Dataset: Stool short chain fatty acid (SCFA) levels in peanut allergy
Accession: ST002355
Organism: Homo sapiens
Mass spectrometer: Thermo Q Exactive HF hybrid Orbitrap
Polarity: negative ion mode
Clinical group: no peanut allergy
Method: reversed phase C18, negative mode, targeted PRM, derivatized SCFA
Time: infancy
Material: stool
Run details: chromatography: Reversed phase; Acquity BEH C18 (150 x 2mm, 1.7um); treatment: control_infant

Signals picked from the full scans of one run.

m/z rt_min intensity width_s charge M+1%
311.0694 5.73 1.5e5 5 1 13
209.0041 5.73 4.9e4 78 - -
212.9791 5.73 3.3e4 43 - -
326.0749 5.73 3.1e4 3 - -
428.1179 5.73 2.9e4 4 - -
293.9672 5.73 2.5e5 7 1 10
341.9989 5.73 9.5e4 5 - -
309.0847 5.73 6.6e4 3 1 17
296.9726 5.73 3.0e4 6 - -
308.0506 5.73 2.5e4 3 - -
409.9867 5.74 9.0e4 6 - -
294.9749 5.74 4.6e4 6 - -
196.0696 5.74 3.4e5 6 - -
236.0531 5.74 8.7e4 6 - -
265.0639 5.74 7.9e4 6 1 15
153.0521 5.74 5.4e4 6 - -
295.0438 5.74 5.1e4 5 - -
154.0694 5.74 4.1e4 6 - -
331.9703 5.74 3.9e4 6 - -
303.9959 5.74 3.6e4 5 - -
433.1337 5.74 3.1e4 4 - -
230.0339 5.75 4.5e5 5 1 10
431.1366 5.75 7.8e4 5 - -
321.9413 5.75 6.1e4 6 - -
180.9231 5.75 5.8e4 4 - -
277.0947 5.75 5.0e4 3 - -
323.9381 5.75 3.9e4 7 - -
297.9623 5.75 3.6e4 7 - -
232.0465 5.75 3.3e4 5 - -
200.0829 5.75 2.9e4 5 - -
187.0067 5.75 2.5e4 45 - -
194.0570 5.75 5.4e6 5 1 9
257.0531 5.75 1.2e5 6 - -
240.0628 5.75 6.7e4 5 1 15
292.9461 5.75 3.3e4 6 - -
234.0498 5.75 3.0e4 6 - -
195.0540 5.76 6.5e4 5 1 13
167.0344 5.76 4.0e4 3 - -
360.1321 5.76 3.8e4 4 - -
170.9437 5.77 5.1e4 4 - -
164.9564 5.77 9.7e4 128 - -
179.9358 5.77 5.2e4 139 - -
290.9483 5.78 4.9e4 6 - -
197.0272 5.78 1.4e5 5 - -
194.0097 5.78 3.6e4 4 - -
234.7617 5.79 3.3e4 10 - -
319.0862 5.82 2.6e4 2 - -
305.0646 5.83 3.1e4 6 - -
180.9231 5.84 4.4e4 1 - -
209.8336 5.85 9.2e4 57 - -
166.0140 5.85 3.3e4 1 - -
194.9240 5.86 9.9e4 65 - -
267.8485 5.87 3.4e4 52 - -
252.0993 5.88 1.7e5 3 1 12
171.8312 5.88 9.4e4 61 - -
173.8287 5.88 3.5e4 62 - -
209.1009 5.89 3.9e4 3 - -
261.8928 5.89 6.0e4 26 - -
169.8334 5.91 2.7e5 61 - -
167.8361 5.92 2.4e5 62 - -
255.8224 5.92 6.8e4 35 - -
257.8195 5.92 6.6e4 51 - -
170.9437 5.92 4.6e4 2 - -
170.8327 5.93 2.9e4 42 - -
263.8899 5.94 4.4e4 23 - -
189.1321 5.95 3.3e5 3 1 11
221.1045 5.95 2.7e4 3 - -
340.0904 5.96 6.1e4 3 1 14
233.0683 5.96 3.4e4 3 1 14
323.1003 5.96 9.0e4 3 1 16
277.0947 5.96 8.3e4 3 1 13
313.0716 5.96 6.6e4 3 1 15
200.9974 5.96 2.9e4 4 - -
170.9437 5.97 4.6e4 6 - -
293.1262 5.99 5.0e4 3 1 18
265.1312 6.03 3.4e4 2 1 15
189.1321 6.04 1.5e5 3 1 10
170.9437 6.05 4.6e4 9 - -
233.9539 6.08 2.9e5 3 1 7
266.0788 6.09 2.9e5 3 1 12
346.1243 6.09 3.4e4 1 - -
180.9231 6.10 3.9e4 59 - -
307.1054 6.11 6.1e4 3 1 15
353.1474 6.12 1.2e5 3 1 16
154.0139 6.14 1.3e5 3 1 7
366.0408 6.14 4.2e4 3 - -
191.1446 6.15 8.2e4 3 1 10
321.1144 6.17 3.0e4 3 1 18
344.1105 6.17 5.5e4 3 1 14
279.0740 6.21 2.5e4 3 - -
168.9888 6.22 2.8e4 80 - -
170.9437 6.25 4.7e4 4 - -
257.0684 6.26 2.5e5 3 1 14
353.9594 6.26 3.8e4 3 1 10
284.1418 6.30 3.5e4 3 - -
170.9437 6.32 4.3e4 2 - -
282.0737 6.33 3.6e4 3 1 11
170.9437 6.35 4.5e4 6 - -
252.0266 6.36 4.6e4 6 - -
346.1243 6.38 4.7e4 1 - -
220.0364 6.38 3.1e4 3 - -
293.1262 6.38 3.0e4 3 1 18
191.1447 6.42 1.2e5 3 1 12
292.0582 6.43 8.3e4 3 - -
264.0631 6.47 2.4e5 3 1 12
238.0834 6.60 2.9e4 3 1 16
337.1161 6.60 4.0e4 3 1 19
299.1154 6.64 2.9e4 2 - -
269.0461 6.65 7.4e4 3 1 18
294.1214 6.67 3.0e4 2 - -
170.9437 6.68 4.8e4 15 - -
234.0523 6.69 6.7e4 3 1 10
170.9437 6.74 4.5e4 3 - -
187.0972 6.75 2.1e5 3 1 10
307.1418 6.79 2.5e4 3 - -
247.0839 6.79 7.3e4 3 1 12
170.9436 6.80 4.3e4 1 1 11
282.1292 6.81 3.9e4 5 - -
252.0629 6.83 4.6e5 5 1 12
233.0681 6.84 5.7e4 3 1 12
171.8314 6.84 4.8e4 2 - -
279.0739 6.84 3.7e4 3 - -
180.9230 6.84 4.6e4 1 - -
206.0571 6.85 6.4e4 3 1 14
232.7640 6.85 4.0e4 11 - -
325.1179 6.86 2.9e4 3 - -
340.1346 6.86 2.5e4 3 - -
230.7662 6.87 3.4e4 10 - -
331.0404 6.88 5.8e4 4 - -
320.0240 6.88 3.1e4 4 - -
309.9953 6.89 3.6e5 5 1 11
358.0273 6.89 1.1e5 4 1 11
180.9230 6.89 5.9e4 4 - -
311.0721 6.89 5.6e4 4 - -
315.0300 6.89 5.1e4 4 - -
311.0815 6.89 4.0e4 4 - -
313.0010 6.89 3.9e4 4 - -
312.9962 6.89 2.8e4 3 - -
214.1011 6.89 5.1e5 4 1 9
427.2162 6.89 1.4e5 3 1 21
463.1932 6.89 1.3e5 4 1 24
259.0014 6.89 1.1e5 85 - -
426.0149 6.89 1.0e5 4 1 17
482.1283 6.89 5.4e4 4 1 24
347.9983 6.89 4.4e4 4 - -
279.1103 6.89 3.8e4 3 - -
250.0718 6.89 3.8e4 4 - -
296.0891 6.89 3.3e4 3 - -
213.1038 6.89 4.8e7 4 1 9
249.0810 6.89 3.9e6 4 1 11
276.1001 6.89 9.8e5 5 1 11
259.1099 6.89 6.2e5 4 1 13
281.0919 6.89 1.1e5 4 - -
313.9906 6.89 5.0e4 5 - -
337.9696 6.89 4.9e4 5 - -
212.0979 6.90 1.4e6 4 - -
327.0975 6.90 1.9e5 4 1 12
311.0032 6.90 5.9e4 4 - -
250.0784 6.90 4.8e4 4 - -
303.1363 6.90 4.0e4 4 - -
170.0977 6.90 2.6e4 4 - -
311.9930 6.91 2.3e5 6 - -
244.9856 6.91 8.9e4 50 - -
339.9663 6.91 3.4e4 5 - -
248.0748 6.91 1.0e5 4 - -
275.0941 6.91 3.4e4 4 - -
440.1140 6.92 7.3e4 3 1 20
180.9230 6.92 5.1e4 3 - -
225.1294 6.92 4.5e4 3 - -
182.9213 6.92 3.3e4 24 - -
176.8168 6.92 2.6e4 9 - -
180.9889 6.92 3.8e4 18 - -
167.8360 6.93 7.5e4 2 - -
209.0700 6.93 2.7e4 3 - -
254.0784 6.93 2.7e4 3 - -
208.0726 6.94 2.6e6 4 1 10
246.0467 6.94 5.4e4 4 - -
244.0496 6.94 1.5e5 4 - -
271.0689 6.94 5.3e4 4 - -
194.9240 6.95 9.5e4 77 - -
306.9617 6.95 2.6e4 3 - -
234.7615 6.96 3.1e4 9 - -
304.9639 6.96 2.9e4 4 - -
316.0943 6.99 5.2e4 3 1 16
319.0801 7.08 3.2e4 3 - -
173.8286 7.08 2.6e4 64 - -
287.0449 7.09 3.4e4 3 - -
171.8312 7.16 6.6e4 63 - -
317.0896 7.22 3.3e4 3 1 16
209.1855 7.24 1.5e5 3 1 10
293.1261 7.26 5.8e4 3 1 18
207.8366 7.27 1.5e5 69 - -
192.9890 7.28 2.6e4 66 - -
182.0646 7.28 2.5e4 3 - -
234.0523 7.30 7.7e4 4 1 12
266.0787 7.30 2.7e5 4 1 13
306.0502 7.32 2.7e4 3 - -
260.0446 7.32 3.8e4 3 - -
203.1479 7.33 2.4e5 3 1 11
296.1448 7.38 7.9e4 4 1 14
